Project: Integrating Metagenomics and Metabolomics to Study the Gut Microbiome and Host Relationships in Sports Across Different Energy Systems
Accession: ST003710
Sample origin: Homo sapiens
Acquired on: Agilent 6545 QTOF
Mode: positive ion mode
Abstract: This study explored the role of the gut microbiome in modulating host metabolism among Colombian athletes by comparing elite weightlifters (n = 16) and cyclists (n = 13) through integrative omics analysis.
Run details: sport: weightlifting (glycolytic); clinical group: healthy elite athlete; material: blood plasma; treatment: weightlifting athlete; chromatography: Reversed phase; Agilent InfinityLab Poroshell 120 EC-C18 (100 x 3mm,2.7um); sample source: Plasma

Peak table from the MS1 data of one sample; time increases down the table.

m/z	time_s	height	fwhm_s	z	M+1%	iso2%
822.599	892	2.3e3	6	-	-	-
719.538	892	2.0e3	72	-	-	-
563.428	892	2.0e3	5	-	-	-
897.457	892	1.6e3	13	-	-	-
177.112	892	1.6e3	55	-	-	-
757.670	892	1.4e3	5	-	-	-
103.956	892	1.3e3	10	-	-	-
594.487	892	1.2e3	7	-	-	-
536.468	893	5.9e3	4	1	43	-
250.087	893	5.6e3	4	-	-	-
414.432	893	3.9e3	8	-	-	-
232.076	893	3.0e3	4	-	-	-
521.385	893	2.5e3	6	-	-	-
931.496	893	2.5e3	79	-	-	-
948.469	893	1.9e3	9	-	-	-
101.060	893	1.8e3	8	-	-	-
699.534	893	1.6e3	9	-	-	-
102.955	893	1.6e3	15	-	-	-
525.376	893	1.6e3	6	-	-	-
490.360	893	1.5e3	17	-	-	-
840.636	893	1.5e3	28	-	-	-
506.360	893	1.5e3	17	-	-	-
574.386	894	3.3e3	9	-	-	-
775.600	894	3.3e3	52	-	-	-
119.086	894	3.2e3	7	-	-	-
255.211	894	3.0e3	4	-	-	-
249.185	894	1.9e3	4	-	-	-
755.614	894	1.8e3	5	-	-	-
499.376	894	1.7e3	8	-	-	-
855.467	894	1.6e3	27	-	-	-
93.956	894	1.5e3	10	-	-	-
924.486	894	1.5e3	54	-	-	-
520.337	894	1.3e3	32	-	-	-
745.555	895	2.5e3	11	-	-	-
575.392	895	2.1e3	18	-	-	-
863.507	895	1.7e3	7	-	-	-
579.424	895	1.6e3	4	-	-	-
892.508	895	1.2e3	7	-	-	-
835.661	896	3.9e3	30	-	-	-
596.510	896	3.1e3	16	-	-	-
